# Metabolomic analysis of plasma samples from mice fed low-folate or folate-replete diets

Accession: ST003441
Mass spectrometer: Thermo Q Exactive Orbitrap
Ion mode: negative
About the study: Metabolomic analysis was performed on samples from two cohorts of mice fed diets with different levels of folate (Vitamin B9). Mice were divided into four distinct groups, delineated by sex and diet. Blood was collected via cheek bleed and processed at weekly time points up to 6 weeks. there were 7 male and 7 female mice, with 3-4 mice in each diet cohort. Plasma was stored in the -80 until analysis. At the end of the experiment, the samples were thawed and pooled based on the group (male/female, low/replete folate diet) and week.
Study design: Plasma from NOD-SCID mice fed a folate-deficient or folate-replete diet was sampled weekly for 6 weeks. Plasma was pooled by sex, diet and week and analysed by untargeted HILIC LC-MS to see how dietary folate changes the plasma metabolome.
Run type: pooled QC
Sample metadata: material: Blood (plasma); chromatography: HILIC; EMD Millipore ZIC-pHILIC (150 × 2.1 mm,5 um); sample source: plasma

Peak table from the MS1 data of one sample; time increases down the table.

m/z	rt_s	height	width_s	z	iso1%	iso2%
530.851	1092	1.0e5	14	-	-	-
296.941	1092	1.0e5	12	-	-	-
375.870	1092	9.4e4	11	-	-	-
640.783	1092	8.6e4	8	-	-	-
702.791	1092	8.2e4	8	-	-	-
779.735	1092	7.8e4	7	-	-	-
693.766	1092	7.3e4	7	-	-	-
799.731	1092	7.2e4	10	-	-	-
946.671	1092	6.3e4	11	-	-	-
746.748	1092	6.2e4	10	-	-	-
726.750	1092	6.1e4	7	-	-	-
722.787	1092	5.8e4	6	-	-	-
587.799	1092	5.7e4	8	-	-	-
543.841	1092	5.7e4	11	-	-	-
620.786	1092	5.7e4	10	-	-	-
669.803	1092	5.4e4	10	-	-	-
563.839	1092	4.8e4	7	-	-	-
755.775	1092	4.6e4	6	-	-	-
649.808	1092	4.6e4	10	-	-	-
616.822	1092	4.0e4	7	-	-	-
510.855	1092	3.8e4	6	-	-	-
828.752	1092	3.6e4	6	-	-	-
456.835	1094	2.2e5	13	-	-	-
840.705	1094	1.2e5	10	1	25	-
116.929	1094	9.7e4	17	-	-	-
351.909	1094	9.4e4	6	-	-	-
898.748	1094	3.7e4	8	-	-	-
628.774	1095	1.3e5	11	1	13	-
355.874	1095	1.2e5	10	-	-	-
734.738	1095	1.1e5	8	-	-	-
562.801	1095	1.0e5	10	-	-	-
302.949	1095	9.9e4	10	-	-	-
580.851	1095	5.9e4	7	-	-	-
681.757	1095	5.3e4	6	-	-	-
792.783	1095	4.9e4	7	-	-	-
331.913	1095	4.3e4	8	-	-	-
595.786	1095	3.8e4	6	-	-	-
416.843	1096	4.1e5	12	1	9	8
196.985	1096	1.4e5	13	-	-	-
522.807	1096	1.4e5	14	-	-	-
106.994	1096	9.7e4	19	-	-	-
368.921	1096	8.9e4	11	-	-	-
145.986	1096	7.4e4	14	-	-	-
856.679	1096	6.5e4	7	-	-	-
408.914	1096	5.8e4	11	-	-	-
236.977	1096	4.8e4	10	-	-	-
474.885	1096	4.6e4	8	-	-	-
575.790	1096	4.6e4	6	-	-	-
701.753	1096	3.8e4	7	-	-	-
762.724	1096	3.7e4	6	-	-	-
383.857	1096	3.6e4	6	-	-	-
95.986	1097	4.2e5	6	-	-	-
350.871	1097	4.1e5	16	-	-	-
125.005	1097	1.5e5	17	-	-	-
262.956	1097	8.0e4	10	-	-	-
750.714	1097	6.2e4	8	-	-	-
656.756	1097	4.3e4	6	-	-	-
81.015	1097	4.1e4	13	-	-	-
962.643	1097	4.0e4	8	-	-	-
461.838	1097	3.9e4	13	-	-	-
583.777	1097	3.7e4	5	-	-	-
472.809	1099	1.6e5	30	-	-	-
131.013	1099	1.3e5	13	-	-	-
538.781	1099	1.2e5	16	-	-	-
644.748	1099	7.6e4	11	-	-	-
578.775	1099	7.0e4	12	-	-	-
424.830	1099	6.6e4	7	-	-	-
872.653	1099	4.6e4	6	-	-	-
352.869	1099	4.1e4	18	-	-	-
636.761	1099	4.0e4	6	-	-	-
366.845	1100	3.1e5	33	-	-	-
432.817	1100	2.5e5	33	1	11	15
660.721	1100	6.7e4	11	-	-	-
782.661	1100	5.6e4	10	-	-	-
227.932	1100	5.5e4	16	-	-	-
477.812	1100	5.5e4	11	1	34	-
230.931	1100	5.0e4	14	-	-	-
766.688	1100	5.0e4	11	-	-	-
161.960	1100	4.2e4	14	-	-	-
158.951	1100	3.6e4	21	-	-	-
182.932	1101	4.3e5	17	-	-	-
200.942	1101	3.2e5	19	-	-	-
368.843	1101	5.9e4	29	-	-	-
180.933	1101	5.3e4	18	-	-	-
594.748	1101	4.9e4	27	-	-	-
304.870	1101	4.3e4	17	-	-	-
184.930	1101	3.9e4	16	-	-	-
607.737	1101	3.8e4	8	-	-	-
440.803	1101	3.6e4	8	-	-	-
246.904	1102	1.1e5	19	-	-	-
676.697	1102	5.0e4	23	-	-	-
474.807	1102	4.1e4	24	-	-	-
488.783	1103	1.3e5	29	-	-	-
554.756	1103	1.0e5	28	-	-	-
610.724	1103	5.0e4	23	-	-	-
243.905	1103	5.0e4	12	-	-	-
798.636	1103	4.8e4	23	-	-	-
501.773	1103	3.9e4	19	-	-	-
222.924	1105	3.3e5	14	-	-	-
382.819	1105	2.7e5	25	-	-	-
448.791	1105	2.1e5	27	-	-	-
162.948	1105	1.2e5	19	-	-	-
194.909	1105	1.1e5	13	-	-	-
328.850	1105	9.6e4	25	-	-	-
692.671	1105	5.2e4	19	1	43	45
164.959	1105	4.8e4	16	-	-	-
626.698	1105	4.7e4	18	-	-	-
156.940	1105	4.1e4	19	-	-	-
309.878	1105	3.9e4	16	-	-	-
342.826	1106	4.2e5	21	1	4	25
216.916	1106	1.6e5	13	-	-	-
74.968	1106	1.4e5	18	-	-	-
156.914	1106	1.0e5	13	-	-	-
570.730	1106	9.4e4	21	1	16	-
200.904	1106	8.9e4	12	-	-	-
97.984	1106	7.8e4	17	-	-	-
384.817	1106	6.7e4	23	-	-	-
320.844	1106	6.5e4	17	-	-	-
450.789	1106	5.3e4	27	-	-	-
224.922	1106	5.0e4	11	-	-	-
506.755	1106	4.5e4	18	-	-	-
490.781	1106	4.4e4	27	-	-	-
814.609	1106	3.9e4	18	-	-	-
141.974	1106	3.6e4	17	-	-	-
358.800	1107	2.8e5	16	-	-	-
292.828	1107	2.4e5	11	-	-	-
172.926	1107	1.2e5	15	-	-	-
114.936	1107	1.1e5	42	-	-	-
586.704	1107	8.3e4	17	-	-	-
294.826	1107	7.1e4	11	-	-	-
360.798	1107	7.0e4	17	-	-	-
398.793	1108	2.1e5	19	-	-	-
414.767	1108	1.1e5	15	-	-	-
374.774	1108	8.9e4	13	-	-	-
520.731	1108	8.8e4	17	-	-	-
336.818	1108	7.3e4	12	-	-	-
496.712	1108	7.1e4	12	-	-	-
400.791	1108	6.5e4	18	-	-	-
416.765	1108	4.0e4	13	-	-	-
846.558	1108	3.6e4	10	-	-	-
504.757	1109	1.2e5	22	-	-	-
466.763	1109	7.3e4	19	-	-	-
482.736	1109	5.4e4	17	-	-	-
602.677	1109	5.2e4	15	-	-	-
536.705	1109	4.8e4	12	-	-	-
724.618	1109	3.6e4	11	-	-	-
464.764	1111	1.8e5	19	-	-	-
480.738	1111	1.3e5	17	-	-	-
154.063	1111	4.6e4	35	-	-	-
708.644	1111	3.9e4	16	-	-	-
123.902	1113	4.3e5	21	-	-	-
91.022	1114	4.5e5	22	-	-	-
123.902	1126	3.2e5	15	-	-	-
94.993	1128	1.9e5	48	-	-	-
262.904	1131	6.3e4	47	-	-	-
394.849	1131	3.7e4	27	-	-	-
94.993	1135	2.0e5	11	-	-	-
89.025	1137	2.4e5	13	-	-	-
114.936	1137	9.6e4	12	-	-	-
116.960	1139	2.1e5	18	-	-	-
80.965	1141	1.9e5	17	-	-	-
158.909	1142	4.3e4	41	-	-	-
114.936	1145	8.2e4	6	-	-	-
160.910	1147	4.3e4	38	-	-	-
123.902	1151	2.8e5	21	-	-	-
89.025	1152	2.5e5	15	1	5	-
80.965	1152	2.0e5	18	-	-	-
114.936	1156	9.7e4	21	-	-	-
139.007	1163	1.4e5	66	-	-	-
123.902	1164	2.5e5	6	-	-	-
80.965	1170	1.8e5	17	-	-	-
94.993	1174	2.5e5	28	-	-	-
114.936	1176	9.4e4	12	-	-	-
123.902	1177	2.7e5	13	-	-	-
121.030	1179	1.8e5	21	-	-	-
134.973	1180	6.3e4	66	-	-	-
80.965	1182	1.9e5	7	-	-	-
114.936	1182	8.3e4	6	-	-	-
121.030	1190	1.7e5	10	-	-	-
114.936	1190	8.3e4	9	-	-	-
